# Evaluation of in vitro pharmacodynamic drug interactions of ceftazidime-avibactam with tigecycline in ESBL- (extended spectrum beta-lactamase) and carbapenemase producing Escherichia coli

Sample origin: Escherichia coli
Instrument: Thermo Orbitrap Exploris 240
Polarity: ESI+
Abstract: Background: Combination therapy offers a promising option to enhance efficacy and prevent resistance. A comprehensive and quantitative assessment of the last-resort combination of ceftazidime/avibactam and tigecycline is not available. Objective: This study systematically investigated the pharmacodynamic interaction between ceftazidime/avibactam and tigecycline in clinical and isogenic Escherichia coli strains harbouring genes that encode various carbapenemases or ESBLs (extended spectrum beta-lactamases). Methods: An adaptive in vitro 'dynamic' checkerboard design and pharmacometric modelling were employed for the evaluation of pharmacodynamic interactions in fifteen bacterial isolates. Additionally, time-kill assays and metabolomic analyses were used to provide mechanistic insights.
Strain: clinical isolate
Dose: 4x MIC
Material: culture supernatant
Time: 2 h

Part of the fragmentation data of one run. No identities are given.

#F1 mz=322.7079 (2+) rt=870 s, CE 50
70.065	9
72.081	11
84.045	5
84.081	100
86.096	17
129.102	6
175.119	7
201.124	5
228.407	19
271.176	5
387.273	5
516.315	9

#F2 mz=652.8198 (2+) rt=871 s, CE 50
147.336	24
228.405	100
228.436	66
284.798	25
451.872	25
652.821	54

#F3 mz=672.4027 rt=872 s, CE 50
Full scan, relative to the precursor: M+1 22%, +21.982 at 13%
78.567	28
131.360	25
131.466	26
134.464	24
227.524	29
228.401	84
228.433	100

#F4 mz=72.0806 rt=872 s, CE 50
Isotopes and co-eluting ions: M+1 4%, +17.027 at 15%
55.054	4
72.081	100

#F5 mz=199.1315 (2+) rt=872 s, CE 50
56.049	7
84.081	100
86.096	9
110.071	47
116.034	4
156.077	45
228.408	9
269.161	4

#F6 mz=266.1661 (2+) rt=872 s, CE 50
60.056	10
69.070	11
70.065	52
84.081	100
86.097	10
94.688	5
110.071	20
112.087	6
129.102	15
130.086	8
157.108	10
174.136	6
225.171	9
228.402	7
228.433	15
242.198	7
249.135	5
303.217	5

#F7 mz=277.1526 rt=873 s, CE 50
84.081	100
85.084	70
260.132	5

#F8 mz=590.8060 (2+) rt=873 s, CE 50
127.087	38
129.102	22
171.077	26
180.919	21
228.407	100
228.438	32
480.953	24
712.343	41
852.434	28
909.443	29

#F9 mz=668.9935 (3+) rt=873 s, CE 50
228.424	100
426.585	13
624.320	17
647.663	32
647.999	51
648.327	25
945.944	17
1126.842	12
1936.748	13

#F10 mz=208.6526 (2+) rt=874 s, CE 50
60.056	10
67.054	5
69.070	7
70.065	100
84.081	98
85.065	6
86.096	18
98.060	5
112.087	17
129.102	12
130.086	13
138.128	4
157.108	14
174.136	5
183.150	7
225.172	7
242.198	12
270.192	5

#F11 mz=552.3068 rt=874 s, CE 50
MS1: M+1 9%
62.198	25
63.692	24
80.359	21
83.227	22
84.081	46
88.787	23
224.639	26
228.408	100

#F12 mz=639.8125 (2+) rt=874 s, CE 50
143.083	6
153.200	6
171.078	12
180.832	5
228.418	100
342.222	5
386.088	6
582.302	12
631.298	6
639.815	24
950.467	8
1173.361	7

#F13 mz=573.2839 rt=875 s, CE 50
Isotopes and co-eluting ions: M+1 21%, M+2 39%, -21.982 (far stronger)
70.065	42
102.087	14
228.418	100
249.489	14
284.363	15
298.138	20

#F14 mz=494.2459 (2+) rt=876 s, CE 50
122.150	13
129.102	28
130.661	12
145.061	19
173.058	14
228.417	100
331.212	20
372.706	13
388.552	12
600.698	13
744.405	18
964.951	14

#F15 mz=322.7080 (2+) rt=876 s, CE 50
70.065	24
73.331	17
75.943	20
84.081	100
86.097	20
94.757	16
100.990	14
126.611	16
133.950	17
228.401	49
228.433	62
469.612	16
516.303	17
561.082	16
612.112	17

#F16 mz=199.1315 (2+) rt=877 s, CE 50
56.049	9
66.185	5
67.054	6
70.029	13
70.065	8
74.097	7
84.044	6
84.081	100
86.096	25
88.682	6
110.071	44
116.034	12
122.377	5
156.076	34
164.895	6
228.417	42

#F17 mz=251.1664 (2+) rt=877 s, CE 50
60.056	10
70.065	37
82.052	6
83.061	5
86.096	24
95.060	6
110.071	100
166.060	15
178.134	22
223.155	11
228.422	8

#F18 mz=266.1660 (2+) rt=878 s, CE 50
60.056	7
69.070	7
70.065	50
84.081	100
86.096	9
88.039	7
110.071	18
112.087	13
129.102	13
130.086	9
147.112	5
157.109	9
225.171	11
228.418	13
242.198	10
249.134	6
270.194	5
385.219	6

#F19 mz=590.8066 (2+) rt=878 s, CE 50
157.147	5
228.418	100
228.444	8
310.383	5
534.025	6
572.714	7

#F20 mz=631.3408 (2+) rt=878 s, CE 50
228.412	100
308.800	14
522.849	16
622.827	18
631.342	53
1028.712	17

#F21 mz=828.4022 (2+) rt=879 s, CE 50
171.077	44
187.570	18
197.866	26
228.425	100
360.588	18
388.221	44
678.938	19
796.677	19
1033.587	19
1240.575	26
1241.615	22
1268.582	28

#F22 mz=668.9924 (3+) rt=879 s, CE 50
217.048	23
228.405	100
228.450	37
273.203	18
581.900	22
647.661	68
647.995	40
1495.297	23

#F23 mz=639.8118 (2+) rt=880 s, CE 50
143.083	20
153.619	14
155.082	17
159.635	12
171.077	29
197.103	21
228.411	100
247.342	13
262.552	15
390.710	23
582.301	54
582.810	16
630.326	15
631.296	31
639.812	89
683.349	15
948.320	19

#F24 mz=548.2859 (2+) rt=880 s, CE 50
114.735	14
123.607	15
148.237	13
176.918	15
213.330	14
223.169	18
228.423	100
320.168	16
394.161	15
482.299	16
553.159	13

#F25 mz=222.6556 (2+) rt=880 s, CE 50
52.922	11
60.056	21
70.065	100
86.096	18
101.628	12
105.714	12
114.281	10
143.691	12
175.119	14
228.418	89
233.818	12
235.651	12
288.204	15
343.877	11

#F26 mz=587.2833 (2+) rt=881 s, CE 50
192.267	37
201.357	32
228.406	100
303.175	41
394.443	38
440.190	33
581.336	37
587.289	58
1014.044	36

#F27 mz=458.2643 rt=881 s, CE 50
58.065	61
75.926	45
84.081	78
225.128	100

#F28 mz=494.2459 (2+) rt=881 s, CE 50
107.757	17
111.000	17
129.102	73
145.061	33
173.056	50
175.120	26
228.426	100
331.208	31
347.862	20
372.708	19
446.238	33
530.237	25
744.394	39
864.014	19

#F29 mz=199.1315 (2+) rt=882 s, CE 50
56.049	11
61.706	10
70.029	17
70.065	17
72.081	21
74.096	17
84.081	100
86.096	41
93.701	10
110.071	51
116.034	27
118.742	9
156.077	26
190.976	12
228.407	47
307.153	10

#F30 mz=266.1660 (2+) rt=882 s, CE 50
60.056	8
69.070	11
70.065	54
84.081	100
86.097	7
88.039	6
110.071	21
112.087	13
129.102	15
130.086	15
157.109	13
174.135	6
225.172	14
228.407	31
228.439	11
242.198	9
249.134	6
385.221	6

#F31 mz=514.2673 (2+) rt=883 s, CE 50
123.654	9
143.119	17
155.474	8
188.461	9
189.087	9
228.418	100
303.263	9
355.775	9
514.268	14
808.387	9

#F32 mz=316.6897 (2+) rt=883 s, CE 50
70.029	5
70.065	26
72.081	4
74.060	17
84.081	100
86.097	15
112.087	6
129.102	16
130.086	18
147.113	10
199.107	4
223.119	6
225.171	4
228.405	49
228.437	22
241.130	16
258.156	9
262.140	5

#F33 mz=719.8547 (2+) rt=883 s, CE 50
171.077	26
217.603	10
228.418	82
258.525	10
359.049	10
378.916	9
541.258	18
626.286	12
634.802	37
710.858	15
719.851	100
831.108	12
984.453	18
1041.380	11

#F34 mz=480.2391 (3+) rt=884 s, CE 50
228.382	45
228.397	51
228.431	100
228.451	55
318.956	32
501.247	36
1091.983	33
1365.033	33

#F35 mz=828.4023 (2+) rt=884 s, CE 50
166.097	16
166.233	15
171.077	100
198.350	16
218.151	16
228.419	89
242.114	20
300.119	51
341.599	15
388.220	64
589.907	16
756.379	21
828.407	46
1224.990	16
1240.590	68
1241.594	21
1268.589	48
1269.574	27

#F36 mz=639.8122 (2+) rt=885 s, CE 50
132.800	13
146.602	11
218.946	11
228.418	100
300.815	11
582.304	16
630.942	13
639.812	37

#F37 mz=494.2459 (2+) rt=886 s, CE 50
129.102	46
145.061	25
173.055	28
228.395	29
228.424	100
331.208	30
372.701	23
446.238	27
631.354	18
744.398	19

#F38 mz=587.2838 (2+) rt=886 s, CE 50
167.465	45
171.277	55
228.402	81
228.432	100
1071.607	53

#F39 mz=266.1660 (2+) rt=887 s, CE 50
69.070	6
70.065	43
72.081	6
84.081	100
86.097	7
110.071	35
112.087	7
120.082	5
129.102	14
130.086	7
147.113	5
223.366	5
225.173	10
228.396	8
228.426	61
231.124	9
249.134	9
266.162	6

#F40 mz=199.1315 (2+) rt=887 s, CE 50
56.383	7
60.311	6
68.233	7
69.070	10
70.029	7
70.065	15
72.081	10
74.096	17
84.044	11
84.081	100
86.096	76
110.071	51
110.816	6
145.284	7
213.449	7
228.412	30
249.136	10
249.928	8

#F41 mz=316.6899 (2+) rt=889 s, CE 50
70.065	21
72.081	5
74.060	18
84.044	6
84.081	100
86.097	16
112.088	5
115.087	7
129.102	15
130.086	21
138.066	4
147.113	9
223.119	5
228.427	13
241.130	21
258.155	13
414.280	5
486.265	6

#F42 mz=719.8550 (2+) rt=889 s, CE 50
171.077	20
175.120	9
214.624	4
228.420	16
261.525	4
453.896	4
533.595	5
541.255	17
546.275	5
565.859	5
626.288	17
626.797	6
634.801	31
635.304	7
719.855	100
770.888	5
984.452	12
1031.516	5

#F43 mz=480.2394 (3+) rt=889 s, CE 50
171.047	32
171.076	58
189.446	26
195.549	27
228.404	39
228.429	56
247.875	26
435.191	29
501.243	100
501.742	45
578.276	71
634.803	56
635.307	37
912.542	29

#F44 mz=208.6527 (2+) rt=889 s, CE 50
56.050	9
60.056	9
69.070	7
70.065	50
84.044	8
84.081	100
86.097	16
112.088	6
115.086	4
116.071	5
129.103	6
174.136	5
175.119	13
181.097	7
228.418	67
288.202	7

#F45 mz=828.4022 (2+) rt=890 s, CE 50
171.076	74
186.000	19
228.417	100
300.119	31
312.946	17
388.221	61
756.379	22
828.399	29
986.508	19
1174.806	19
1268.593	21

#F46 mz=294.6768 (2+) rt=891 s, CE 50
70.065	17
84.081	100
86.097	26
120.081	7
125.479	7
129.102	11
130.087	13
132.757	7
136.076	8
140.082	8
145.019	7
164.773	7
197.104	27
201.255	7
205.983	6
214.130	8
228.425	40
370.257	9

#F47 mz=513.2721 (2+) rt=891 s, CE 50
129.103	85
228.401	94
228.433	100
291.978	38
355.922	38

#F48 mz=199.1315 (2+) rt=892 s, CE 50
60.063	10
61.499	13
69.070	13
70.065	24
74.096	11
84.081	100
86.096	72
89.882	13
110.071	42
116.034	15
156.077	16
220.768	10
228.423	63
251.758	11

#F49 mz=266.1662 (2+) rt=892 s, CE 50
59.620	6
70.065	26
84.081	100
88.040	8
110.072	36
116.309	7
129.103	11
162.479	6
176.881	6
218.148	6
228.415	25
231.123	9
234.153	5
249.134	6
290.149	7

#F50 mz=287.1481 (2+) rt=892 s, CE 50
68.021	19
70.065	83
74.060	97
84.081	35
110.071	100
116.035	63
120.081	38
122.071	30
145.061	39
165.028	18
178.061	21
185.104	45
186.534	23
228.404	45
228.433	43
261.267	21

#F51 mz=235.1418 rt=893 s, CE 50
56.049	4
84.081	100
85.084	94
130.106	5

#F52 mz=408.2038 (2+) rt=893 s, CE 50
94.419	43
113.019	47
129.103	59
149.678	45
197.081	39
209.366	43
228.401	89
228.428	89
257.388	45
451.988	47
523.275	49
572.241	100

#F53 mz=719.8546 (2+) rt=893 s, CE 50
171.076	26
193.085	4
228.411	36
265.032	5
541.254	9
564.543	4
626.293	13
634.802	19
635.308	7
719.855	100
782.277	6
923.196	4
984.463	11
1138.535	7

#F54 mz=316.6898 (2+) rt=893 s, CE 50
68.052	6
70.065	29
72.081	7
74.060	11
84.081	100
86.096	19
97.795	6
112.087	10
115.087	11
129.102	14
130.086	20
155.184	6
228.419	25
241.130	17
258.158	8
454.133	7

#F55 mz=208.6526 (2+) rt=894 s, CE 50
56.050	6
60.055	5
70.065	45
84.044	7
84.081	100
86.096	20
116.071	5
175.119	13
181.098	6
228.418	55
288.203	9

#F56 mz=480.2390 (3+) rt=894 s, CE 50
228.427	100
396.387	15
501.247	20
578.282	19
634.811	32
984.470	18

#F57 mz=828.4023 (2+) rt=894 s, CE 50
153.847	7
165.592	7
171.077	13
228.407	100
228.439	30
388.221	9
398.922	7
813.766	9
1240.599	9
1300.529	8

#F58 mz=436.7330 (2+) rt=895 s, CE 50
93.853	17
101.071	48
129.102	100
134.275	14
143.081	22
150.191	18
158.092	17
175.041	16
175.120	27
207.442	16
228.418	89
331.208	37
424.729	17
446.237	39
631.352	30

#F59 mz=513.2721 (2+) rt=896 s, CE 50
127.087	29
129.102	100
163.236	19
193.739	16
228.423	68
237.598	18
463.983	17
769.385	21

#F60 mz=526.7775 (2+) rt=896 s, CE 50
110.072	53
127.088	32
227.629	27
228.401	91
228.434	100
242.869	27
584.276	40
589.336	31

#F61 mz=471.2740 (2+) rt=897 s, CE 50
110.072	21
129.103	16
133.873	7
134.195	9
173.129	21
188.167	7
204.739	8
228.418	100
530.135	8
543.267	9

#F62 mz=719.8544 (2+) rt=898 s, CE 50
171.077	27
178.298	16
188.381	13
228.408	89
509.266	13
541.259	17
626.284	22
634.806	35
719.853	100

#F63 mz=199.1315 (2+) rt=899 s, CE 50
69.070	23
70.065	9
72.081	18
74.097	15
80.290	7
84.081	52
86.096	100
95.517	8
110.072	37
138.741	8
156.076	55
158.740	9
228.427	36

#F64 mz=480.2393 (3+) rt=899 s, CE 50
150.459	5
198.632	5
228.392	6
228.418	100
236.288	4
245.036	5
394.292	5
993.102	5

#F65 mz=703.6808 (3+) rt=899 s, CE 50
211.222	8
228.417	100
520.262	9
818.632	10
1424.804	9

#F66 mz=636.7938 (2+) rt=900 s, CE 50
137.998	28
175.308	29
200.661	34
228.411	100
228.893	33
246.512	27
247.008	30
362.074	30
372.667	38
1135.343	38

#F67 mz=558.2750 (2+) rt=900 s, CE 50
129.102	22
207.999	13
228.418	100
232.127	13
236.206	14
314.666	14
331.212	16

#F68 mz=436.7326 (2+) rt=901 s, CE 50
101.071	29
113.646	14
125.941	16
129.102	73
158.093	19
175.120	19
228.411	100
259.206	15
331.208	41
372.705	43
382.619	16
387.193	15
446.237	26
448.852	15
631.358	16

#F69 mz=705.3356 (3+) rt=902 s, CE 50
194.360	18
204.697	19
228.378	34
228.428	100
367.300	22
388.984	21
582.299	21
683.672	37
733.868	23
1004.850	22
1510.493	25

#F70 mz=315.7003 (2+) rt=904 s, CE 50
70.065	11
72.081	28
84.081	100
129.102	9
175.120	8
201.124	5
228.417	26
231.636	4
289.355	4
373.258	6
502.301	8
566.747	4

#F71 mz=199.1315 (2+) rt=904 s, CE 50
50.385	15
52.191	16
63.466	14
66.310	14
70.065	22
72.081	28
84.081	53
86.096	100
110.071	55
131.007	16
131.931	14
141.966	17
153.102	16
156.077	44
173.505	16
228.401	52
228.433	65
258.142	13

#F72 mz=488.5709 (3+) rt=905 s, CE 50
159.884	19
228.417	100
417.433	22
635.538	23
987.821	19

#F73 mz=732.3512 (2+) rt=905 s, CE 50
155.940	8
171.075	10
175.428	8
228.411	100
274.749	9
501.667	8
582.303	15
723.844	10
732.358	38
789.870	9

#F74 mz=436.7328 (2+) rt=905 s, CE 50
95.737	30
101.071	36
107.985	30
129.103	48
150.562	34
228.411	100
331.209	36
748.011	32
